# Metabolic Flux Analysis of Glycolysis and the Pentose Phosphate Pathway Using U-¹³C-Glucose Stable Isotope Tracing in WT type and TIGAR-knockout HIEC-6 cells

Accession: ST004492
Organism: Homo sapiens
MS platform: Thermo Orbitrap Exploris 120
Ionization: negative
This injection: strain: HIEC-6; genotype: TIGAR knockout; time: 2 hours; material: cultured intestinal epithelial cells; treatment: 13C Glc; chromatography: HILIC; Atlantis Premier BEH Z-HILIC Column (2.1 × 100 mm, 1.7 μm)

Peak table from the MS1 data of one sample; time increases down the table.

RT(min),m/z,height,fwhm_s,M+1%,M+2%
3.57,332.6968,8.3e5,2,-,-
3.57,704.3569,4.6e5,1,-,-
3.57,708.3514,4.4e5,1,-,-
3.57,630.4243,4.2e5,2,-,-
3.57,112.8961,3.5e5,2,-,-
3.57,556.4917,3.4e5,2,-,-
3.57,632.4213,3.3e5,1,-,-
3.57,318.7201,3.1e5,2,-,-
3.57,480.5621,3.0e5,2,-,-
3.57,336.6913,2.8e5,2,-,-
3.57,540.5179,2.8e5,2,-,-
3.57,986.1098,2.5e5,1,-,-
3.57,634.4188,2.4e5,2,-,-
3.57,618.4444,2.3e5,1,-,-
3.57,112.8972,2.3e5,2,-,-
3.57,157.8628,2.0e5,3,-,-
3.57,1008.0749,1.9e5,1,-,-
3.57,334.6940,5.8e5,2,-,-
3.57,330.6997,4.4e5,2,-,-
3.57,260.7614,4.4e5,2,-,-
3.57,1004.0808,3.8e5,2,-,-
3.57,1006.0784,3.6e5,2,-,-
3.57,706.3539,3.5e5,2,-,-
3.57,482.5594,3.5e5,2,-,-
3.57,558.4890,3.3e5,2,-,-
3.57,988.1071,2.9e5,1,-,-
3.57,189.8614,2.7e5,2,-,-
3.57,688.3831,2.5e5,2,-,-
3.57,554.4945,2.5e5,2,-,-
3.57,173.0567,2.5e5,2,-,-
3.57,990.1039,2.4e5,1,-,-
3.57,710.3482,2.4e5,1,-,-
3.57,702.3598,2.3e5,2,-,-
3.57,114.9207,2.3e5,5,-,-
3.57,692.3771,2.3e5,2,-,-
3.57,690.3797,2.1e5,2,-,-
3.57,628.4267,2.1e5,2,-,-
3.57,780.2865,1.7e5,2,-,-
3.57,157.9083,1.7e5,3,-,-
3.58,92.9281,9.2e5,2,-,-
3.58,191.9838,4.3e5,2,-,-
3.58,219.8454,2.1e5,2,-,-
3.58,257.8191,2.1e5,1,-,-
3.58,255.8221,2.0e5,2,-,-
3.58,221.8425,1.7e5,1,-,-
3.58,167.9393,1.7e5,7,-,-
3.58,116.0717,5.5e5,10,-,-
3.58,210.9314,3.7e5,6,-,-
3.58,187.8847,2.6e5,2,-,-
3.59,179.0561,8.1e5,1,-,-
3.59,211.9292,6.8e5,6,-,-
3.59,185.0762,5.7e5,1,-,-
3.59,85.0043,4.9e5,7,-,-
3.59,113.0244,4.5e5,1,-,-
3.59,112.9225,4.5e5,6,-,-
3.59,74.0247,3.7e5,3,-,-
3.59,213.9263,2.6e5,4,-,-
3.59,83.0251,1.8e5,2,-,-
3.59,146.0459,7.1e5,1,-,-
3.59,71.0139,7.0e5,2,-,-
3.59,201.0255,4.6e5,2,-,-
3.59,85.0295,4.1e5,2,-,-
3.59,89.0429,3.5e5,2,-,-
3.59,187.0919,3.4e5,1,-,-
3.59,112.9856,2.6e5,3,-,-
3.60,191.9838,4.3e5,2,8,-
3.60,304.8560,3.0e5,3,-,-
3.60,306.8533,2.9e5,3,-,-
3.60,402.8330,2.2e5,3,-,-
3.60,208.1190,2.0e5,1,-,-
3.60,221.0306,1.8e5,1,-,-
3.60,116.9725,2.9e5,8,-,-
3.60,404.8303,2.1e5,4,-,-
3.60,796.7387,2.0e5,3,-,-
3.60,502.8074,1.8e5,3,-,-
3.61,201.0255,5.1e5,2,-,-
3.61,600.7843,1.9e5,3,-,-
3.62,622.8314,6.6e5,4,18,75
3.62,918.7601,2.4e5,3,17,51
3.62,858.7204,2.2e5,9,28,88
3.62,328.9005,1.6e6,4,7,55
3.62,426.8774,1.1e6,4,-,-
3.62,431.9275,9.1e5,9,-,-
3.62,524.8544,6.8e5,4,12,69
3.62,428.8749,6.4e5,4,-,-
3.62,720.8084,4.6e5,4,21,83
3.62,230.9234,4.5e5,4,-,-
3.62,818.7855,4.2e5,3,18,81
3.62,528.9068,3.7e5,9,-,-
3.62,356.9411,1.9e5,3,-,-
3.62,724.8037,1.7e5,3,-,-
3.62,232.9206,1.7e5,4,-,-
3.63,157.9942,1.2e6,4,-,-
3.63,529.9045,9.0e5,9,-,-
3.63,430.9298,3.3e5,4,-,-
3.63,112.9225,3.3e5,2,-,-
3.63,728.8789,2.5e5,8,-,-
3.63,760.7434,2.1e5,9,25,87
3.63,744.8529,1.4e6,3,19,49
3.63,842.8297,5.9e5,3,27,62
3.63,940.8065,3.1e5,3,20,56
3.63,916.7624,2.4e5,3,-,-
3.64,454.9175,2.0e5,3,-,-
3.64,662.7667,1.9e5,10,-,-
3.64,650.8716,1.8e5,3,-,-
3.65,116.0717,3.7e5,2,-,-
3.65,73.0295,2.1e5,12,-,-
3.66,74.0239,9.5e5,3,-,-
3.66,85.0295,5.2e5,1,7,-
3.66,161.0456,1.9e5,5,-,-
3.66,118.0412,7.2e5,5,-,-
3.66,113.0244,6.9e5,2,-,-
3.66,167.0657,1.9e5,6,-,-
3.67,92.0345,1.6e6,2,-,-
3.67,89.0244,1.6e6,6,-,-
3.67,89.0429,4.6e5,4,-,-
3.67,179.0561,4.5e5,4,-,-
3.67,101.0244,4.3e5,3,-,-
3.67,215.0330,4.3e5,3,-,-
3.67,105.0379,3.6e5,5,-,-
3.67,123.0484,3.0e5,6,-,-
3.67,119.0350,2.9e5,6,-,-
3.67,71.0139,8.1e5,2,-,-
3.67,185.0762,3.8e5,4,-,-
3.67,112.9225,3.2e5,2,-,-
3.67,244.0939,2.4e5,2,-,-
3.68,132.9464,1.0e6,1,-,-
3.68,190.9860,2.5e5,11,-,-
3.69,101.0244,3.8e5,3,-,-
3.69,116.0717,3.1e5,10,-,-
3.69,173.0568,3.6e5,4,7,-
3.71,882.7648,3.8e5,4,-,-
3.71,158.9890,1.6e6,4,-,-
3.71,784.7881,5.0e5,8,26,69
3.71,940.8066,1.9e5,3,26,80
3.71,132.9464,1.2e6,4,-,-
3.71,744.8529,9.4e5,3,-,-
3.71,333.9507,8.8e5,10,7,9
3.71,746.8510,4.4e5,4,23,-
3.71,588.8340,4.0e5,9,-,-
3.71,549.9024,3.4e5,3,-,-
3.71,647.8793,2.9e5,4,-,-
3.71,884.7633,2.5e5,5,-,-
3.71,156.9951,1.8e5,4,17,-
3.72,686.8110,6.5e5,8,16,54
3.72,842.8297,4.8e5,3,21,-
3.72,332.9529,4.5e5,10,-,-
3.72,980.7415,2.2e5,4,23,75
3.72,506.8883,2.0e5,9,-,-
3.72,310.9344,2.4e5,9,-,-
3.72,530.9043,1.8e5,9,-,-
3.73,434.9479,9.0e5,9,15,20
3.73,408.9113,2.5e5,9,-,-
3.73,531.9024,1.9e5,9,-,-
3.73,590.8320,1.8e5,9,-,-
3.73,336.9710,1.3e6,9,9,16
3.73,532.9250,4.7e5,4,15,33
3.73,630.9019,3.9e5,9,21,-
3.73,156.9880,2.7e5,4,-,-
3.74,238.9939,7.9e5,10,8,10
3.74,148.0074,3.1e5,1,-,-
3.75,89.0244,7.0e5,4,-,-
3.75,116.9286,4.9e5,1,-,-
3.75,118.0510,2.8e5,3,-,-
3.75,86.0069,2.4e5,1,-,-
3.76,221.0307,7.9e5,2,6,87
3.76,119.0170,4.4e5,2,-,-
3.76,208.1190,3.9e5,2,-,-
3.76,245.9843,2.1e5,2,-,-
3.76,148.0074,1.1e6,3,5,5
3.76,187.0919,2.4e5,2,-,-
3.76,132.9465,6.7e5,1,-,-
3.76,212.0234,5.9e5,2,8,13
3.77,85.0043,4.8e5,5,-,-
3.77,70.9835,3.4e5,3,-,-
3.77,134.0472,1.8e5,27,-,-
3.78,100.9461,1.8e5,3,-,-
3.78,194.9058,4.1e5,1,-,-
3.78,83.0251,1.9e5,4,-,-
3.79,132.9464,5.8e5,1,-,-
3.79,154.9474,1.9e5,7,-,-
3.80,158.9391,1.5e6,4,-,-
3.80,89.0244,5.3e5,3,-,-
3.80,98.9491,5.2e5,3,-,-
3.80,92.0345,5.2e5,3,-,-
3.80,236.9529,3.0e5,6,-,-
3.80,112.9225,2.1e5,4,-,-
3.80,70.9835,2.0e5,1,-,-
3.81,163.8403,2.9e5,3,-,-
3.81,100.9461,1.8e5,3,-,-
3.81,98.9491,5.0e5,2,-,-
3.82,116.9725,5.6e5,3,3,-
3.82,136.8917,5.8e5,2,-,-
3.82,163.8403,3.3e5,1,-,-
3.83,132.9466,3.6e5,2,-,-
3.84,136.8917,7.6e5,2,-,-
3.84,92.9280,2.4e5,4,-,-
3.85,217.0030,6.4e5,27,-,-
3.85,165.8373,4.4e5,5,-,-
3.85,116.9725,6.3e5,3,-,-
3.85,92.0345,3.5e5,2,-,-
3.86,190.9860,2.8e5,7,-,-
3.87,136.8917,1.4e6,2,-,-
3.87,158.9391,1.1e6,3,-,-
3.87,98.9491,4.4e5,4,-,-
3.87,195.9058,3.0e5,6,14,-
3.87,118.9695,2.2e5,7,-,-
3.87,94.9251,2.0e5,5,-,-
3.88,135.8948,8.3e5,2,-,-
3.89,112.9225,2.2e5,10,-,-
3.89,242.0435,1.4e6,2,12,-
3.89,272.0541,1.2e6,1,7,-
3.89,311.0240,8.1e5,2,8,37
3.89,338.0430,4.6e5,2,10,-
3.89,275.0540,2.4e5,2,-,-
3.89,239.0772,2.3e5,1,-,-
3.90,295.0501,1.4e6,2,8,33
3.90,167.8344,9.9e5,3,-,-
3.90,327.1310,9.3e5,2,12,-
3.90,452.0068,2.8e5,5,-,-
3.90,132.0303,2.8e5,4,-,-
3.90,172.8301,3.3e5,7,-,-
3.90,156.9446,1.7e5,7,-,-
3.90,335.0685,1.2e6,5,-,-
3.90,477.1759,1.2e6,4,23,-
3.90,595.1492,3.3e5,4,-,-
3.90,485.2028,1.9e5,3,-,-
3.91,565.2297,1.2e6,2,25,-
3.91,159.9392,5.5e5,7,-,-
3.91,206.0668,3.6e5,1,-,-
3.91,235.9789,3.3e5,22,-,-
3.91,516.1459,2.8e5,3,-,-
3.91,354.0300,8.7e5,4,-,-
3.91,173.0567,8.6e5,3,-,-
3.91,255.2330,6.3e5,28,-,-
3.91,92.0345,4.9e5,7,-,-
3.91,364.9644,2.4e5,3,-,-
3.91,494.1926,1.9e5,2,-,-
3.91,143.9156,1.7e5,5,-,-
3.91,197.1547,1.7e5,5,-,-
3.91,569.0658,1.7e5,3,-,-
3.92,773.2265,8.0e5,3,42,29
3.92,216.8538,7.8e5,6,-,-
3.92,353.0322,6.8e5,4,16,37
3.92,532.1077,5.8e5,2,-,-
3.92,789.2006,5.8e5,3,31,35
3.92,79.9565,5.4e5,3,-,-
3.92,79.9573,5.0e5,2,-,-
3.92,757.2526,3.7e5,3,35,-
3.92,392.9820,2.9e5,4,-,-
3.92,272.9820,2.7e5,3,-,-
3.92,567.0866,2.4e5,3,-,-
3.92,572.0770,2.4e5,2,-,-
3.92,335.0223,2.2e5,3,-,-
3.92,175.9625,1.8e5,18,-,-
3.92,302.9408,1.8e5,4,-,-
3.92,203.0866,1.6e6,3,-,-
3.92,238.0912,1.4e6,2,-,-
3.92,238.0883,1.1e6,3,-,-
3.92,116.0717,2.9e5,10,-,-
3.92,85.5790,2.7e5,2,-,-
3.92,1027.2979,2.2e5,2,-,-
3.92,1033.3067,2.2e5,2,-,-
3.92,298.1296,2.0e5,3,-,-
3.92,1011.3238,1.8e5,3,-,-
3.93,201.0710,8.1e5,3,22,14
3.93,447.1757,6.9e5,2,-,-
3.93,444.1657,5.5e5,2,-,-
3.93,108.0294,5.1e5,5,-,-
3.93,165.0509,5.1e5,2,-,-
3.93,338.0166,5.1e5,2,25,-
3.93,162.0408,4.3e5,2,-,-
3.93,209.1547,3.1e5,11,-,-
3.93,300.9437,3.1e5,3,-,-
3.93,283.2643,2.9e5,30,-,-
3.93,320.0979,2.6e5,5,-,-
3.93,531.1099,2.3e5,2,-,-
3.93,217.8539,2.2e5,3,-,-
3.93,411.1555,2.0e5,2,-,-
3.93,611.1229,1.9e5,3,-,-
3.93,209.0771,1.0e6,2,-,-
3.93,206.0670,9.6e5,2,10,-
3.93,89.0244,4.3e5,10,-,-
3.93,192.8563,2.3e5,3,-,-
3.93,436.0330,2.2e5,5,-,-
3.93,305.9922,1.9e5,2,-,-
3.94,579.1753,1.9e5,4,-,-
3.94,168.9893,3.2e5,8,-,-
3.94,144.8664,3.2e5,4,-,-
3.94,309.0023,1.9e5,3,-,-
3.95,319.0945,1.9e6,5,-,-
3.95,191.9838,7.8e5,25,-,-
3.95,620.2342,4.8e5,2,27,-
3.95,146.8634,3.0e5,2,-,-
3.95,190.8593,3.0e5,4,-,-
3.95,169.8315,1.9e5,5,-,-
3.95,295.0501,1.6e6,2,7,34
3.95,322.0691,1.3e6,2,9,-
3.95,167.8344,1.2e6,2,-,-
3.95,135.8948,1.2e6,7,-,-
3.95,170.8332,7.0e5,6,-,-
3.95,137.8919,4.2e5,7,-,-
3.95,168.8362,3.9e5,6,-,-
3.95,114.9341,2.2e5,11,-,-
3.96,201.0255,6.8e5,24,-,-
3.96,92.9280,2.2e5,1,-,-
3.96,304.9791,2.2e5,4,11,-
3.96,164.8396,2.0e5,4,-,-
3.97,238.9688,2.3e5,26,-,-
3.98,236.9713,1.6e6,26,-,-
3.98,190.9860,2.9e5,8,-,-
3.98,162.8425,2.2e5,4,-,-
3.98,132.9002,5.6e5,8,-,-
3.98,187.8847,3.1e5,3,-,-
3.98,189.8818,1.8e5,3,-,-
3.98,213.9263,1.7e5,4,-,-
3.99,255.0648,3.9e5,3,6,5
3.99,92.9280,3.3e5,1,-,-
3.99,160.9362,2.9e5,1,-,-
3.99,94.9251,2.3e5,3,-,-
4.00,114.9341,5.2e5,3,-,-
4.00,92.9280,3.5e5,1,-,-
4.00,117.9287,1.4e6,1,-,-
4.00,154.9474,2.5e5,1,-,-
4.01,341.1089,3.1e5,1,-,-
4.01,649.0093,1.4e6,1,-,-
4.01,567.0065,1.4e6,1,-,-
4.01,731.0124,1.1e6,2,-,-
4.01,398.9820,9.0e5,5,-,-
4.01,482.9869,7.5e5,1,-,-
4.01,485.0034,5.8e5,3,-,-
4.01,92.0345,3.8e5,1,-,-
4.01,483.1005,3.2e5,1,-,-
4.02,563.9858,1.3e6,2,-,-
4.02,813.0155,8.6e5,1,-,-
4.02,645.9890,7.7e5,4,-,-
4.02,562.9878,6.3e5,2,-,-
4.02,410.9871,6.2e5,1,-,-
4.02,644.9908,5.8e5,1,-,-
4.02,345.0154,5.5e5,1,-,-
4.02,118.9695,1.8e6,4,-,-
4.02,114.9493,6.3e5,2,-,-
4.03,127.0013,1.1e6,7,-,-
4.03,937.0032,9.7e5,3,-,-
4.03,774.9941,8.8e5,5,-,-
4.03,283.0285,7.6e5,2,-,-
4.03,96.7568,4.4e5,2,-,-
4.03,364.9787,1.9e6,4,-,-
4.03,1003.0517,1.8e6,1,-,-
4.03,291.0074,1.1e6,8,-,-
4.03,701.0225,1.1e6,6,-,-
4.03,472.0370,9.5e5,11,-,-
4.03,209.0044,3.9e5,2,-,-
4.04,373.0104,1.5e6,3,-,-
4.04,855.0004,1.5e6,2,-,-
4.04,537.0167,1.3e6,6,-,-
4.04,1043.5516,1.0e6,1,-,-
4.04,727.9925,7.2e5,4,-,-
4.04,97.7837,5.6e5,9,-,-
4.04,117.2580,5.3e5,11,-,-
4.04,619.0193,1.6e6,4,-,-
4.04,528.9845,1.5e6,3,-,-
4.04,158.2599,5.0e5,11,-,-
4.05,79.5607,1.9e6,11,-,-
4.05,446.9817,1.6e6,4,-,-
4.05,70.5603,3.9e5,2,-,-
4.05,106.7838,1.3e6,4,-,-
4.05,692.9910,1.2e6,4,-,-
4.05,76.2561,7.1e5,3,-,-
4.05,783.0255,6.4e5,3,-,-
4.05,224.0268,5.5e5,1,-,-
4.06,882.0519,1.3e6,3,-,-
4.06,482.9834,9.3e5,2,-,-
4.06,944.0368,8.6e5,2,-,-
4.06,1044.0536,1.9e6,9,-,-
4.06,288.0135,1.7e6,3,-,-
4.06,744.0648,1.2e6,3,-,-
4.06,455.0135,9.6e5,9,-,-
4.07,203.0822,1.9e6,10,-,-
4.07,334.0497,1.3e6,2,-,-
4.07,862.0339,1.3e6,2,-,-
4.07,634.0211,7.8e5,10,-,-
4.07,76.2561,7.1e5,2,-,-
4.07,469.0507,1.5e6,2,-,-
4.07,202.0742,1.2e6,11,-,-
4.08,498.0554,1.2e6,2,-,-
4.08,662.0617,1.1e6,2,-,-
4.08,826.0674,8.9e5,1,-,-
4.08,88.6722,8.8e5,11,-,-
4.08,88.0404,1.7e6,2,-,-
4.08,580.0589,1.3e6,3,-,-
4.08,633.0625,1.1e6,11,-,-
4.08,170.0435,1.1e6,3,-,-
4.08,416.0527,9.5e5,3,-,-
4.08,973.5294,9.4e5,2,-,-
4.08,798.0689,7.0e5,3,-,-
4.08,96.7571,6.7e5,4,-,-
4.08,740.0028,6.5e5,2,-,-
4.08,137.7590,6.5e5,4,-,-
4.09,470.0438,6.0e5,2,-,-
